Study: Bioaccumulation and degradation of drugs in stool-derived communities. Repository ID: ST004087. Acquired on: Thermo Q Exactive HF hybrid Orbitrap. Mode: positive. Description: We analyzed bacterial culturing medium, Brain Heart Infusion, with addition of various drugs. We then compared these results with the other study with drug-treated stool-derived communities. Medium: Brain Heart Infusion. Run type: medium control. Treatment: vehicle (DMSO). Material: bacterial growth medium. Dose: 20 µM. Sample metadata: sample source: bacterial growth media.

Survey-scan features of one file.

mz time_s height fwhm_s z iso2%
374.2538 22 9.9e5 2 - -
119.0858 22 9.5e5 1 - -
490.1917 22 9.4e5 2 - -
149.0234 22 8.2e5 3 - -
475.3103 22 7.6e5 2 - -
402.2850 22 7.4e5 2 - -
324.2172 22 3.9e5 2 - -
293.1749 22 3.8e5 2 - -
614.4640 23 3.2e6 2 1 -
200.9958 23 3.1e6 12 - -
605.3922 23 2.2e6 2 1 -
477.3651 23 2.1e6 2 1 -
358.2015 23 1.5e6 2 - -
219.1955 23 1.1e6 2 - -
236.2220 23 8.4e5 2 - -
325.2011 23 8.2e5 2 - -
403.2916 23 5.5e5 2 - -
346.2228 23 4.8e5 2 - -
222.1701 23 3.0e6 2 - -
338.3418 23 1.5e6 2 - -
367.2305 23 1.5e6 2 - -
207.1381 23 1.3e6 2 - -
460.3108 23 1.1e6 2 - -
399.2245 23 8.0e5 2 - -
158.1540 23 7.3e5 4 - -
602.4278 23 7.1e5 2 1 -
674.4629 23 6.0e5 2 - -
585.4009 23 4.3e5 3 - -
86.0969 23 3.5e6 6 - -
559.1655 23 3.3e6 2 1 15
600.1922 23 2.8e6 2 1 27
163.0755 23 2.7e6 2 - -
179.1544 23 2.1e6 2 - -
213.1388 23 1.9e6 2 - -
194.1388 23 1.8e6 2 - -
380.3374 23 1.2e6 2 - -
336.3110 23 1.0e6 2 - -
188.1282 23 8.7e5 2 - -
271.1591 23 6.7e5 2 - -
165.0911 23 5.7e5 2 - -
191.1643 23 5.6e5 2 - -
228.0075 23 5.3e5 6 - -
393.2198 23 4.8e5 2 - -
384.3476 23 4.6e5 3 - -
421.2510 23 4.5e5 2 - -
105.0338 23 3.6e5 2 - -
239.1279 24 4.4e6 2 - -
454.2618 24 3.2e6 2 - -
426.2303 24 3.1e6 1 - -
472.2358 24 2.4e6 1 - -
500.2671 24 2.2e6 2 - -
130.0501 24 2.0e6 2 - -
359.3158 24 1.9e6 2 - -
248.1477 24 1.6e6 2 2 -
424.3636 24 1.4e6 2 - -
592.3904 24 1.2e6 2 - -
639.2718 24 1.2e6 2 - -
147.1129 24 1.1e6 5 - -
175.1190 24 1.1e6 2 - -
188.0006 24 9.8e5 2 - -
178.1227 24 9.3e5 2 - -
165.1388 24 8.7e5 2 - -
94.0655 24 8.1e5 2 - -
199.9753 24 5.6e5 2 - -
288.1918 24 4.1e5 2 - -
341.3052 24 3.9e5 2 - -
369.2461 24 3.3e6 2 - -
331.2845 24 3.2e6 3 1 -
172.9565 24 2.9e6 2 - -
531.1342 24 2.7e6 2 1 17
234.1321 24 2.2e6 2 - -
224.0118 24 2.0e6 7 - -
203.0527 24 1.9e6 2 - -
250.1649 24 1.5e6 2 - -
391.2921 24 1.5e6 2 - -
135.0918 24 1.4e6 2 - -
348.3110 24 1.3e6 2 - -
174.9534 24 1.1e6 2 - -
376.3423 24 9.4e5 2 - -
164.1071 24 9.2e5 3 - -
313.2738 24 9.0e5 2 - -
151.1231 24 8.4e5 2 - -
64.0163 24 7.4e5 2 - -
213.9830 24 7.0e5 3 - -
317.2186 24 5.9e5 2 - -
311.1854 25 3.6e6 2 - -
345.2638 25 3.6e6 2 - -
401.2406 25 3.5e6 2 - -
355.2845 25 3.4e6 2 - -
572.1610 25 3.0e6 2 1 28
373.2951 25 2.7e6 2 - -
222.1853 25 2.5e6 3 - -
207.0864 25 1.6e6 2 - -
262.0745 25 8.6e5 2 - -
150.0914 25 8.1e5 3 - -
570.1653 25 3.4e5 2 - -
151.0754 25 4.0e6 2 - -
73.0653 25 3.8e6 2 - -
119.0858 25 2.8e6 2 - -
133.0649 25 1.9e6 3 - -
105.0702 25 1.8e6 2 - -
251.1854 25 1.6e6 2 - -
207.1592 25 1.5e6 2 - -
229.1337 25 1.3e6 2 - -
117.0913 25 1.1e6 3 - -
146.0601 25 1.1e6 1 - -
236.1283 25 9.0e5 3 - -
91.0546 25 8.9e5 2 - -
228.1960 25 8.2e5 1 - -
95.0859 25 6.2e5 4 - -
240.1231 25 5.8e5 5 - -
186.1490 25 4.2e5 4 - -
200.1647 25 4.1e5 5 - -
168.0656 25 3.6e5 3 - -
231.0935 25 4.8e6 1 - -
181.1336 25 3.7e6 2 - -
138.0915 25 3.1e6 2 - -
111.0205 25 2.7e6 6 - -
422.3479 25 2.1e6 2 - -
170.1176 25 2.1e6 2 - -
110.5221 25 1.8e6 6 - -
305.2185 25 1.7e6 1 - -
184.1333 25 1.7e6 2 - -
168.1020 25 1.6e6 7 - -
102.0917 25 1.5e6 2 - -
241.1699 25 1.4e6 1 - -
218.1177 25 1.3e6 2 - -
166.1227 25 1.2e6 2 - -
387.1933 25 1.2e6 1 - -
215.1179 25 1.2e6 1 - -
230.1177 25 1.2e6 2 - -
267.1706 25 1.2e6 2 - -
194.1177 25 1.1e6 2 - -
152.1282 25 1.1e6 1 - -
242.2843 25 1.1e6 1 - -
152.1071 25 1.0e6 3 - -
89.0601 25 9.7e5 2 - -
242.1388 25 8.9e5 2 - -
315.1916 25 8.2e5 1 - -
116.1073 25 8.0e5 2 - -
340.1665 25 7.6e5 1 - -
174.0914 25 7.5e5 2 - -
229.1436 25 7.2e5 1 - -
97.0652 25 7.1e5 2 - -
248.1396 25 6.7e5 1 - -
183.1018 25 6.4e5 2 - -
159.1130 25 6.4e5 2 - -
182.9926 25 6.2e5 6 - -
148.0758 25 6.1e5 2 - -
246.1702 25 5.8e5 4 - -
185.0921 25 5.6e5 2 - -
128.1072 25 5.6e5 2 - -
222.1126 25 5.5e5 3 - -
205.0173 25 5.5e5 3 - -
246.1127 25 5.4e5 2 - -
237.1599 25 5.2e5 2 - -
206.0812 25 5.2e5 2 - -
136.1122 25 4.6e5 3 - -
172.1333 25 4.2e5 4 - -
109.5218 25 4.2e5 6 - -
234.1602 25 4.1e5 3 - -
101.0601 25 3.7e5 6 - -
238.1438 25 3.5e5 4 - -
231.1125 26 4.7e6 2 1 -
193.1701 26 4.5e6 1 - -
227.1755 26 4.3e6 2 - -
430.2010 26 3.8e6 1 - -
210.1126 26 3.5e6 2 - -
213.1598 26 3.4e6 1 - -
207.1858 26 3.0e6 1 - -
256.1593 26 3.0e6 1 - -
116.1437 26 2.7e6 2 - -
193.1337 26 2.6e6 1 - -
207.1130 26 2.4e6 2 - -
326.9203 26 2.3e6 2 - -
138.0551 26 2.3e6 6 - -
356.2546 26 2.2e6 1 - -
223.9885 26 2.2e6 7 - -
393.1221 26 2.1e6 2 - -
359.8187 26 2.1e6 1 - -
102.0553 26 2.1e6 2 - -
179.1180 26 1.9e6 3 - -
453.3074 26 1.9e6 2 - -
354.1114 26 1.8e6 2 - -
261.1599 26 1.8e6 2 - -
120.0446 26 1.8e6 2 - -
274.2742 26 1.8e6 1 - -
196.1334 26 1.7e6 2 - -
368.1270 26 1.7e6 1 - -
178.0864 26 1.6e6 2 - -
285.8936 26 1.6e6 2 - -
95.0608 26 1.5e6 1 - -
253.1548 26 1.4e6 2 - -
166.0976 26 1.4e6 2 - -
196.0970 26 1.4e6 9 - -
209.1286 26 1.4e6 8 - -
182.1177 26 1.4e6 3 - -
219.1129 26 1.4e6 2 - -
433.8194 26 1.4e6 2 - -
130.1592 26 1.3e6 1 - -
301.2122 26 1.3e6 2 - -
140.0707 26 1.3e6 2 - -
342.1814 26 1.3e6 2 - -
195.1493 26 1.3e6 2 - -
183.1493 26 1.2e6 3 - -
223.1443 26 1.2e6 2 - -
317.2074 26 1.1e6 2 - -
311.0688 26 1.1e6 1 - -
136.0758 26 1.0e6 4 - -
350.1002 26 1.0e6 2 - -
190.0864 26 1.0e6 1 - -
450.3794 26 1.0e6 1 - -
247.1440 26 1.0e6 2 - -
241.0971 26 1.0e6 1 - -
332.9111 26 1.0e6 2 - -
405.8244 26 1.0e6 2 - -
88.0761 26 9.6e5 5 - -
246.8626 26 9.5e5 2 - -
384.2129 26 9.4e5 1 - -
121.0650 26 9.2e5 2 - -
418.2341 26 9.0e5 1 - -
271.2018 26 8.8e5 1 - -
193.0973 26 8.6e5 4 - -
252.1708 26 8.6e5 1 - -
219.1745 26 8.4e5 3 - -
176.0706 26 8.0e5 1 - -
177.1023 26 7.8e5 3 - -
221.1288 26 7.7e5 2 - -
407.8245 26 7.6e5 2 - -
170.0813 26 7.4e5 7 - -
201.1023 26 7.4e5 1 - -
327.9183 26 7.4e5 3 - -
173.0922 26 7.3e5 2 - -
200.1071 26 7.2e5 1 - -
175.0867 26 7.1e5 4 - -
208.0971 26 7.1e5 2 - -
148.0605 26 6.9e5 7 - -
224.1282 26 6.9e5 4 - -
169.1336 26 6.9e5 2 - -
160.0970 26 6.8e5 2 - -
203.1180 26 6.8e5 1 - -
235.1078 26 6.7e5 2 - -
191.1180 26 6.5e5 2 - -
283.1656 26 6.2e5 2 - -
141.0660 26 6.2e5 2 - -
194.0814 26 6.1e5 2 - -
253.1912 26 5.9e5 2 - -
154.0743 26 5.7e5 2 - -
124.0395 26 5.7e5 3 - -
303.9043 26 5.7e5 4 - -
266.1500 26 5.4e5 2 - -
208.1332 26 5.4e5 1 - -
115.0756 26 5.3e5 2 - -
251.1391 26 5.3e5 7 - -
183.0296 26 5.2e5 7 - -
205.0973 26 5.2e5 4 - -
179.0817 26 5.0e5 3 - -
286.8924 26 5.0e5 2 - -
261.1235 26 4.8e5 2 - -
299.1603 26 4.8e5 1 - -
185.9834 26 4.6e5 7 - -
200.1283 26 4.6e5 2 - -
196.0481 26 4.5e5 3 - -
191.0817 26 4.4e5 4 - -
142.1228 26 4.0e5 10 - -
225.1598 26 3.7e5 4 - -
233.1286 26 3.6e5 4 - -
76.0398 26 3.5e5 11 - -
183.1129 26 3.6e6 7 - -
386.0803 26 3.3e6 3 1 -
164.0707 26 3.3e6 3 - -
287.1966 26 2.3e6 2 - -
354.2387 26 1.9e6 2 - -
105.0372 26 1.7e6 4 - -
120.0810 26 1.3e6 11 - -
340.2233 26 1.1e6 2 - -
532.0105 26 1.1e6 1 - -
61.2815 26 9.0e5 2 - -
146.0813 26 8.5e5 2 - -
358.1763 26 8.5e5 3 - -
361.0847 26 8.4e5 2 - -
122.0602 26 7.8e5 3 - -
186.1126 26 6.9e5 7 - -
234.1126 26 6.3e5 2 - -
169.0609 26 6.3e5 2 - -
61.2825 26 6.3e5 2 - -
130.0655 26 3.6e5 8 - -
284.1395 27 4.8e6 3 - -
158.0813 27 1.6e6 9 - -
91.0216 27 1.5e6 2 - -
311.1965 27 9.6e5 2 - -
427.1064 27 6.8e5 4 - -
326.0470 27 5.6e5 3 - -
122.0966 27 4.2e6 2 1 -
370.0521 27 2.0e6 3 - -
133.1054 27 1.0e6 14 - -
160.0758 27 6.9e5 4 - -
127.0868 27 6.5e5 3 - -
306.1216 27 6.1e5 2 - -
126.0551 27 5.1e5 6 - -
163.0867 27 3.5e5 5 - -
108.0811 27 2.1e6 2 - -
151.0867 27 2.0e6 7 - -
124.0759 27 1.7e6 4 - -
133.0762 27 1.5e6 2 - -
61.0402 27 1.2e6 8 - -
130.0864 27 1.1e6 10 - -
192.1132 27 8.7e5 7 - -
268.0507 27 4.6e5 3 - -
334.1549 27 4.1e5 2 - -
220.1445 28 3.0e6 3 1 -
96.0447 28 3.0e6 1 1 -
90.0554 28 2.8e6 9 - -
128.0708 28 2.5e6 9 - -
385.9258 28 1.7e6 4 - -
188.0741 28 1.6e6 6 - -
140.1071 28 1.1e6 2 - -
379.1067 28 9.7e5 4 - -
300.1709 28 9.7e5 3 - -
201.9911 28 7.5e5 5 - -
104.0709 28 7.4e5 14 - -
286.1552 28 7.1e5 3 - -
64.0163 28 4.7e5 7 - -
212.1005 28 4.6e5 2 - -
318.8866 28 4.4e5 3 - -
360.0230 28 3.5e5 5 - -
281.0221 28 2.7e6 5 1 12
233.1034 28 1.5e6 6 - -
147.1129 28 5.6e5 4 - -
172.9565 28 5.4e5 6 - -
427.0624 28 4.3e5 3 - -
147.0918 28 3.6e5 2 - -
147.9837 28 3.5e5 6 - -
255.0766 28 2.1e6 2 - -
198.1241 28 7.6e5 6 - -
276.1233 28 3.5e5 2 - -
105.9543 28 3.4e5 6 - -
140.0900 29 2.5e6 5 - -
239.9954 29 2.5e6 5 - -
315.1916 29 1.1e6 2 - -
228.1232 29 7.5e5 4 - -
230.1751 29 6.9e5 2 - -
158.1540 29 4.6e5 6 - -
121.9664 29 4.3e5 5 - -
327.1914 29 9.5e5 2 - -
442.9836 29 5.4e5 3 - -
239.0115 29 4.1e5 4 - -
301.1758 30 1.5e6 3 - -
303.0428 30 8.8e5 3 - -
216.1595 30 7.0e5 2 - -
297.0534 30 6.0e5 6 - -
342.9318 30 5.1e5 2 - -
262.1075 30 3.4e5 4 - -
197.0009 30 4.6e6 2 - -
155.9743 30 2.0e6 2 - -
121.0762 30 1.8e6 5 - -
340.2232 30 9.5e5 3 - -
199.0012 30 9.4e5 3 - -
264.1596 30 7.4e5 3 - -
120.0657 30 5.6e5 13 - -
407.9465 30 5.3e5 4 - -
173.9852 30 5.0e5 3 - -
484.1195 30 3.7e5 4 - -
259.1387 30 3.5e5 5 - -
215.0850 30 1.2e6 7 - -
156.0656 30 5.9e5 6 - -
231.1166 31 1.7e6 7 - -
111.0205 31 1.4e6 6 - -
89.5072 31 1.0e6 4 - -
206.1290 31 9.2e5 5 - -
109.0226 31 7.9e5 4 - -
112.0182 31 6.7e5 4 - -
214.1441 31 4.3e5 3 - -
235.0867 31 3.8e5 3 - -
162.0663 31 4.8e6 6 1 -
257.1861 31 4.4e6 3 1 -
356.2546 31 3.6e6 3 1 -
326.0800 31 2.5e6 6 1 -
144.1020 31 2.3e6 5 - -
116.0708 31 2.2e6 10 - -
271.2017 31 2.1e6 2 1 -
185.1285 31 2.1e6 4 1 -
236.1283 31 1.8e6 4 - -
275.1390 31 1.5e6 4 - -
239.1390 31 1.4e6 4 - -
166.0975 31 1.2e6 3 - -
158.1177 31 1.0e6 9 - -
299.1603 31 1.0e6 3 - -
390.2390 31 1.0e6 2 - -
291.1704 31 9.5e5 4 - -
326.2075 31 8.5e5 2 - -
324.1919 31 6.6e5 3 - -
83.0608 31 5.7e5 5 - -
289.1758 31 5.3e5 3 - -
367.1066 31 5.1e5 3 - -
305.1860 31 5.1e5 4 - -
410.2285 31 5.0e5 3 - -
65.0061 31 4.8e5 3 - -
338.2077 31 4.3e5 3 - -
269.1497 31 4.2e5 6 - -
